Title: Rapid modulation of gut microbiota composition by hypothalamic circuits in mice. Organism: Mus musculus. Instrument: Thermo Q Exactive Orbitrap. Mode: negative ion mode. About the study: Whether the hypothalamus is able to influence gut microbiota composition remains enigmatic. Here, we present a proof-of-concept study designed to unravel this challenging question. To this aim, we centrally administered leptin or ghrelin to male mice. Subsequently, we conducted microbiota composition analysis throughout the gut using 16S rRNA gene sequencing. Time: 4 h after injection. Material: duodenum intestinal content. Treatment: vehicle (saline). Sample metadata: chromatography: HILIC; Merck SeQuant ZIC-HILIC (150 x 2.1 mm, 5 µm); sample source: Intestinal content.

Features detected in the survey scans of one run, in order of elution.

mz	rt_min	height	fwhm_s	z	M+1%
255.0096	0.24	1.8e4	29	-	-
253.8351	0.29	2.0e4	26	-	-
195.9769	0.29	1.7e4	29	-	-
330.9190	0.46	6.7e4	39	-	-
223.9005	0.46	6.1e4	29	-	-
91.0128	0.46	4.0e4	26	-	-
177.9141	0.46	3.8e4	26	-	-
329.1528	0.46	3.6e4	33	-	-
197.8903	0.46	3.0e4	19	-	-
175.0620	0.46	2.1e4	33	-	-
213.9382	0.46	2.0e4	20	-	-
61.9753	0.46	2.0e4	29	-	-
204.9326	0.46	1.9e4	19	-	-
192.0344	0.46	1.9e4	33	-	-
146.0221	0.46	1.9e4	23	-	-
68.9958	0.51	8.7e5	29	-	-
89.0251	0.51	7.0e5	26	-	-
91.0273	0.51	1.3e5	13	-	-
184.8952	0.51	3.6e4	29	-	-
237.8614	0.51	3.5e4	26	-	-
108.9033	0.57	1.4e5	39	-	-
150.8878	0.57	5.5e4	42	-	-
172.9426	0.57	3.1e4	26	-	-
119.9872	0.57	2.8e4	33	-	-
194.0834	0.57	2.4e4	36	-	-
133.0155	0.62	8.7e5	36	-	-
87.9733	0.62	4.2e4	43	-	-
90.9911	0.62	2.7e4	33	-	-
170.0472	0.62	2.2e4	13	-	-
132.8692	0.67	8.1e5	39	-	-
91.0014	0.67	6.4e5	46	-	-
112.9829	0.67	6.5e4	16	-	-
405.1954	0.78	4.5e5	13	-	-
337.2056	0.84	7.5e5	16	-	-
341.1961	0.89	8.1e5	10	-	-
347.1868	0.89	7.5e5	13	-	-
467.2995	0.89	6.9e5	10	-	-
567.3004	0.89	6.2e5	13	-	-
423.2056	0.89	2.9e5	10	-	-
349.2404	0.89	2.4e5	17	-	-
79.9564	0.89	1.6e5	13	-	-
333.1712	0.89	1.6e5	20	-	-
79.9550	0.89	5.7e4	23	-	-
423.2752	0.95	7.5e5	13	-	-
391.1791	0.95	6.6e5	17	-	-
377.1982	0.95	6.1e5	14	-	-
375.2755	0.95	4.6e5	14	-	-
393.1927	0.95	3.7e5	20	-	-
307.1924	0.95	3.7e5	20	-	-
397.2600	0.95	3.5e5	10	-	-
363.1817	0.95	3.2e5	17	-	-
407.2109	0.95	2.0e5	14	-	-
511.2730	0.95	2.0e5	10	-	-
365.1976	0.95	1.8e5	20	-	-
393.2587	0.95	1.6e5	14	-	-
365.2467	0.95	1.4e5	20	-	-
349.1660	0.95	1.0e5	20	-	-
323.2231	0.95	9.9e4	14	-	-
91.9905	0.95	7.6e4	23	-	-
131.0726	1.00	7.2e5	17	-	-
158.0833	1.00	5.3e5	23	-	-
117.0571	1.00	4.6e5	17	-	-
66.0098	1.00	3.8e5	10	-	-
159.0674	1.00	2.8e5	20	-	-
554.3185	1.00	2.1e5	17	-	-
158.9921	1.00	1.9e5	23	-	-
116.0367	1.00	7.3e4	43	-	-
135.9722	1.06	5.7e5	14	-	-
96.0099	1.06	4.4e5	14	-	-
510.2527	1.06	4.4e5	10	-	-
277.1227	1.06	3.0e5	10	-	-
166.0155	1.06	2.6e5	20	-	-
364.1822	1.06	1.6e5	14	-	-
90.9807	1.06	1.3e5	27	-	-
90.9933	1.06	7.2e4	17	-	-
84.9436	1.06	4.3e4	27	-	-
403.1812	1.06	3.4e4	20	-	-
235.0259	1.12	7.3e5	10	-	-
376.2345	1.12	6.8e5	17	-	-
347.1997	1.12	5.7e5	17	-	-
219.0312	1.12	3.4e5	20	-	-
340.1188	1.12	2.8e5	13	-	-
313.0994	1.12	2.4e5	14	-	-
144.0466	1.12	2.2e5	14	-	-
375.2216	1.12	1.7e5	14	-	-
137.0005	1.12	9.1e4	23	-	-
163.0264	1.12	7.0e4	13	-	-
315.1274	1.17	8.4e5	13	-	-
141.9249	1.17	6.7e5	10	-	-
148.0451	1.17	6.6e5	10	-	-
138.0210	1.17	5.3e5	17	-	-
185.0828	1.17	3.5e5	23	-	-
121.0057	1.17	3.1e5	13	-	-
118.0173	1.17	1.4e5	20	-	-
197.0099	1.17	1.1e5	20	-	-
416.2650	1.17	9.1e4	13	-	-
136.8929	1.17	7.5e4	23	-	-
136.0528	1.17	6.9e4	17	-	-
107.9950	1.17	4.5e4	20	-	-
133.9930	1.17	4.5e4	13	-	-
171.0673	1.23	8.6e5	13	-	-
159.1037	1.23	3.8e5	13	-	-
281.0989	1.23	3.2e5	17	-	-
255.1601	1.23	3.0e5	20	-	-
150.9910	1.23	2.8e5	17	-	-
222.0122	1.23	2.5e5	13	-	-
233.1552	1.23	1.4e5	13	-	-
148.9917	1.23	8.2e4	13	-	-
169.0881	1.23	6.7e4	17	-	-
69.0094	1.23	6.1e4	20	-	-
209.0499	1.23	4.4e4	20	-	-
166.9947	1.29	8.5e5	23	-	-
134.0009	1.29	4.2e5	16	-	-
218.9657	1.29	4.1e5	23	-	-
122.0261	1.29	3.3e5	26	-	-
365.2103	1.29	3.3e5	10	-	-
101.0254	1.29	3.0e5	13	-	-
271.2275	1.29	3.0e5	13	-	-
243.1239	1.29	2.9e5	20	-	-
140.9873	1.29	2.2e5	13	-	-
327.2908	1.29	1.7e5	13	-	-
126.9303	1.29	1.2e5	17	-	-
364.1977	1.29	1.1e5	17	-	-
126.9063	1.29	8.5e4	24	-	-
373.2600	1.34	7.2e5	10	-	-
214.1091	1.34	6.1e5	10	-	-
287.0358	1.34	5.3e5	10	-	-
127.0414	1.34	3.6e5	23	-	-
99.0460	1.34	3.4e5	23	-	-
113.0257	1.34	3.3e5	16	-	-
387.2389	1.34	3.0e5	13	-	-
349.2022	1.34	2.8e5	13	-	-
183.1034	1.34	2.7e5	10	-	-
242.1400	1.34	2.5e5	30	-	-
371.2443	1.34	2.2e5	10	-	-
71.0139	1.34	2.1e5	19	-	-
225.0774	1.34	2.1e5	13	-	-
197.0827	1.34	1.7e5	17	-	-
501.3213	1.34	1.7e5	13	-	-
152.0365	1.34	1.7e5	20	-	-
182.9780	1.34	1.6e5	13	-	-
379.1766	1.34	1.4e5	10	-	-
347.1863	1.34	1.4e5	23	-	-
215.1294	1.34	1.2e5	23	-	-
183.0670	1.34	1.2e5	13	-	-
194.0830	1.34	1.1e5	13	-	-
375.2755	1.39	8.1e5	16	1	21
265.1038	1.39	6.7e5	17	-	-
133.0155	1.39	5.6e5	16	-	-
144.9247	1.39	5.3e5	10	-	-
134.8960	1.39	3.4e5	30	-	-
201.0777	1.39	2.6e5	13	-	-
100.9345	1.39	2.1e5	23	-	-
94.0054	1.39	2.1e5	10	-	-
271.1548	1.39	1.4e5	20	-	-
343.2130	1.39	1.0e5	13	-	-
467.2993	1.45	6.8e5	19	-	-
173.0828	1.45	6.3e5	23	-	-
156.0676	1.45	5.2e5	19	-	-
361.2022	1.45	2.5e5	13	-	-
165.0315	1.45	1.7e5	19	-	-
205.0719	1.45	1.6e5	23	-	-
191.0105	1.45	1.6e5	23	-	-
118.9053	1.50	8.7e5	16	-	-
253.1081	1.50	5.9e5	16	-	-
176.0396	1.50	5.9e5	13	-	-
217.1084	1.50	5.7e5	13	-	-
79.9567	1.50	5.4e5	19	-	-
163.0413	1.50	4.2e5	19	-	-
87.0093	1.50	4.1e5	16	-	-
159.0674	1.50	4.1e5	19	-	-
151.0412	1.50	3.8e5	19	-	-
434.2380	1.50	3.5e5	16	-	-
187.0621	1.50	3.5e5	16	-	-
401.2193	1.50	3.1e5	16	-	-
162.9835	1.50	2.4e5	23	-	-
203.0936	1.50	2.3e5	26	-	-
79.9556	1.50	2.3e5	13	-	-
191.9949	1.50	2.2e5	16	-	-
780.2903	1.50	1.7e5	19	-	-
183.0055	1.50	1.6e5	42	-	-
403.2341	1.50	9.7e4	13	-	-
173.0464	1.55	7.9e5	23	-	-
235.0283	1.55	7.8e5	13	-	-
174.0781	1.55	5.7e5	26	-	-
89.0341	1.55	2.2e5	9	-	-
125.0016	1.55	1.8e5	19	-	-
84.9913	1.55	1.3e5	108	-	-
174.0241	1.55	9.5e4	22	-	-
188.9506	1.61	5.5e5	22	-	-
142.0521	1.61	5.5e5	16	-	-
736.5208	1.61	4.8e5	10	-	-
154.9998	1.61	4.5e5	16	-	-
184.0623	1.61	1.8e5	32	-	-
353.0341	1.61	1.6e5	13	-	-
172.0990	1.66	8.3e5	13	-	-
261.0072	1.66	7.4e5	16	-	-
219.0151	1.66	7.4e5	10	-	-
147.0134	1.66	5.5e5	10	-	-
260.0231	1.66	4.6e5	13	-	-
91.9908	1.66	3.0e5	32	-	-
178.9850	1.66	2.4e5	13	-	-
181.0520	1.66	2.4e5	19	-	-
171.0310	1.66	2.2e5	26	-	-
206.0499	1.66	2.1e5	13	-	-
253.0499	1.72	2.6e5	19	-	-
273.0371	1.72	1.2e5	19	-	-
325.2385	1.72	9.2e4	46	-	-
275.0230	1.77	7.4e5	16	-	-
464.3016	1.77	6.7e5	10	-	-
380.1595	1.77	4.5e5	10	-	-
303.0833	1.77	3.7e5	13	-	-
84.0097	1.77	2.0e5	20	-	-
279.0004	1.77	1.5e5	13	-	-
192.9819	1.77	1.1e5	19	-	-
71.0139	1.82	6.7e5	13	-	-
152.9875	1.82	5.7e5	10	-	-
538.3195	1.82	2.5e5	20	-	-
152.0366	1.82	1.5e5	13	-	-
366.1018	1.88	5.7e5	13	-	-
480.2791	1.88	3.3e5	13	1	33
160.8431	1.88	2.3e5	23	-	-
543.2623	1.88	2.3e5	10	-	-
162.8403	1.88	2.0e5	23	-	-
413.2184	1.88	1.8e5	13	-	-
276.0183	1.88	1.4e5	13	-	-
418.2270	1.88	1.2e5	13	-	-
416.2118	1.88	1.2e5	19	-	-
127.0414	1.88	1.2e5	10	-	-
90.9953	1.88	5.2e4	82	-	-
411.2029	1.88	5.0e4	16	-	-
175.0258	1.93	7.9e5	19	-	-
158.0833	1.93	6.3e5	13	-	-
222.0121	1.93	5.8e5	13	-	-
350.1068	1.93	5.6e5	13	-	-
180.8799	1.93	5.0e5	16	-	-
269.0246	1.93	4.7e5	10	-	-
262.0753	1.93	2.2e5	10	-	-
147.0310	1.93	2.0e5	16	-	-
164.8372	1.93	1.1e5	16	-	-
148.9919	1.99	2.3e5	16	-	-
165.0428	1.99	9.5e4	59	-	-
94.0054	1.99	9.4e4	245	-	-
197.8087	1.99	5.9e4	23	-	-
231.9924	2.04	8.3e5	10	-	-
91.0015	2.04	4.9e5	19	-	-
220.0654	2.04	4.7e5	10	-	-
291.0356	2.04	4.0e5	13	-	-
227.1042	2.04	4.0e5	23	-	-
157.0153	2.04	2.6e5	16	-	-
151.0446	2.04	2.3e5	13	-	-
259.0045	2.04	8.0e4	23	-	-
423.2753	2.04	6.2e4	33	-	-
478.3169	2.09	6.3e5	13	1	34
464.3016	2.09	6.0e5	20	-	-
339.0936	2.09	4.9e5	10	-	-
83.0143	2.09	3.5e5	13	-	-
155.8754	2.09	2.4e5	39	-	-
383.1713	2.09	2.4e5	13	-	-
101.0255	2.09	2.3e5	29	-	-
368.9369	2.09	2.1e5	10	-	-
258.0252	2.09	1.5e5	10	-	-
862.6637	2.09	8.9e4	13	-	-
152.0000	2.09	4.6e4	30	-	-
124.9926	2.15	7.0e5	10	-	-
367.0882	2.15	5.9e5	13	-	-
144.0314	2.15	1.5e5	20	-	-
157.8730	2.15	1.2e5	39	-	-
215.0564	2.15	9.4e4	23	-	-
865.5053	2.20	4.7e5	13	1	49
631.3502	2.20	2.7e5	13	1	29
374.1646	2.20	2.3e5	13	-	-
184.0624	2.20	1.5e5	10	-	-
248.0599	2.20	1.4e5	20	-	-
186.0781	2.20	1.3e5	13	-	-
239.0597	2.20	8.2e4	16	-	-
281.2480	2.20	6.8e4	20	-	-
126.9304	2.20	5.6e4	62	-	-
164.0478	2.20	4.5e4	43	-	-
491.2285	2.26	3.3e5	13	-	-
330.1674	2.26	3.0e5	13	-	-
182.9972	2.26	2.7e5	160	-	-
260.0233	2.26	2.5e5	13	-	-
515.3048	2.26	1.2e5	30	-	-
376.1801	2.26	1.1e5	17	-	-
100.9346	2.26	9.6e4	62	-	-
376.1440	2.26	9.5e4	13	-	-
124.0417	2.26	8.2e4	20	-	-
531.2994	2.26	7.4e4	13	-	-
136.0528	2.26	5.0e4	20	-	-
90.9936	2.26	3.9e4	20	-	-
200.0570	2.26	3.7e4	17	-	-
249.0076	2.31	5.1e5	13	-	-
229.1197	2.31	4.1e5	10	-	-
202.0729	2.31	4.1e5	13	-	-
173.0465	2.31	2.4e5	17	-	-
366.1439	2.31	1.9e5	13	-	-
279.0142	2.31	1.4e5	20	-	-
167.0360	2.31	1.2e5	20	-	-
379.0861	2.31	1.2e5	20	-	-
381.2284	2.31	1.1e5	13	-	-
390.1956	2.31	9.8e4	17	-	-
248.0235	2.31	7.6e4	26	-	-
233.0129	2.37	5.5e5	13	-	-
91.0014	2.37	5.2e5	36	-	-
132.8691	2.37	5.2e5	52	-	-
151.0082	2.37	5.1e5	13	-	-
174.0781	2.37	3.9e5	13	-	-
215.1041	2.37	3.5e5	13	-	-
276.0724	2.37	2.8e5	10	-	-
242.9470	2.37	2.4e5	13	-	-
388.1802	2.37	2.2e5	13	-	-
223.0577	2.37	2.2e5	16	-	-
150.9815	2.37	2.0e5	13	-	-
295.0498	2.37	1.8e5	17	-	-
244.9438	2.37	1.7e5	13	-	-
178.0004	2.37	1.5e5	20	-	-
385.1867	2.37	1.5e5	13	-	-
169.0153	2.37	9.9e4	26	-	-
73.9708	2.37	9.0e4	69	-	-
191.0207	2.37	8.9e4	26	-	-
149.0289	2.37	8.2e4	36	-	-
425.1821	2.37	7.7e4	17	-	-
321.0455	2.37	7.4e4	13	-	-
182.9824	2.42	3.5e5	91	-	-
182.9810	2.42	2.6e5	72	-	-
197.9762	2.42	2.4e5	13	-	-
793.5045	2.42	2.3e5	16	1	56
540.3355	2.42	2.2e5	23	1	25
429.2131	2.42	2.0e5	26	-	-
221.0307	2.42	2.0e5	23	-	-
79.9566	2.42	1.7e5	20	-	-
228.9851	2.42	1.7e5	20	-	-
357.1781	2.42	1.3e5	20	-	-
188.0362	2.42	7.8e4	13	-	-
152.9786	2.42	7.7e4	20	-	-
162.8952	2.42	6.6e4	30	-	-
153.0317	2.42	6.5e4	65	-	-
397.2459	2.42	4.2e4	20	-	-
244.9856	2.42	4.2e4	62	-	-
204.0883	2.48	4.1e5	13	-	-
293.0513	2.48	3.1e5	20	-	-
445.2082	2.48	2.4e5	13	-	-
538.3202	2.48	2.3e5	20	-	-
136.8644	2.48	1.3e5	52	-	-
138.0321	2.48	1.0e5	65	-	-
240.0648	2.48	8.4e4	20	-	-
263.0438	2.53	7.9e5	16	-	-
253.0718	2.53	5.6e5	13	-	-
379.1391	2.53	5.3e5	13	-	-
134.8663	2.53	2.5e5	49	-	-
265.0399	2.53	2.1e5	16	-	-
157.0154	2.53	1.6e5	13	-	-
145.0631	2.53	1.3e5	16	-	-
261.0251	2.53	1.2e5	16	-	-
279.0358	2.53	1.0e5	23	-	-
237.0257	2.53	6.9e4	39	-	-
109.0419	2.53	6.1e4	75	-	-
89.0482	2.53	5.5e4	30	-	-
140.9874	2.53	3.8e4	39	-	-
133.0155	2.59	8.3e5	13	-	-
262.0025	2.59	8.0e5	16	-	-
207.0516	2.59	7.9e5	13	-	-
82.9724	2.59	7.9e5	16	-	-
165.0238	2.59	7.7e5	16	-	-
392.1386	2.59	7.0e5	13	-	-
771.5204	2.59	6.7e5	13	1	41
252.0878	2.59	6.5e5	13	-	-
199.0200	2.59	5.7e5	10	-	-
181.0187	2.59	5.2e5	13	-	-
177.0414	2.59	5.1e5	30	-	-
130.9313	2.59	4.5e5	16	-	-
169.0517	2.59	4.3e5	46	-	-
83.0256	2.59	4.3e5	30	-	-
144.0678	2.59	4.3e5	16	-	-
401.2045	2.59	4.1e5	13	-	-
415.1976	2.59	4.0e5	16	-	-
140.9973	2.59	3.9e5	10	-	-
224.0418	2.59	3.6e5	10	-	-
102.0207	2.59	3.2e5	26	-	-
249.0616	2.59	3.2e5	10	-	-
80.9655	2.59	3.0e5	13	-	-
131.0362	2.59	3.0e5	16	-	-
84.0096	2.59	2.8e5	16	-	-
254.0153	2.59	2.7e5	33	-	-
245.9841	2.59	2.3e5	16	-	-
82.9466	2.59	2.3e5	13	-	-
128.0190	2.59	2.2e5	13	-	-
284.0267	2.59	2.2e5	16	-	-
492.2423	2.59	2.1e5	26	1	32
767.4906	2.59	1.9e5	13	-	-
144.9930	2.59	1.8e5	69	-	-
232.0830	2.59	1.7e5	13	-	-
142.9942	2.59	1.7e5	10	-	-
161.0830	2.59	1.7e5	39	-	-
174.0240	2.59	1.6e5	20	-	-
265.1479	2.59	1.6e5	20	-	-
431.2291	2.59	1.4e5	20	-	-
545.2773	2.59	1.4e5	36	-	-
247.1186	2.59	1.1e5	33	-	-
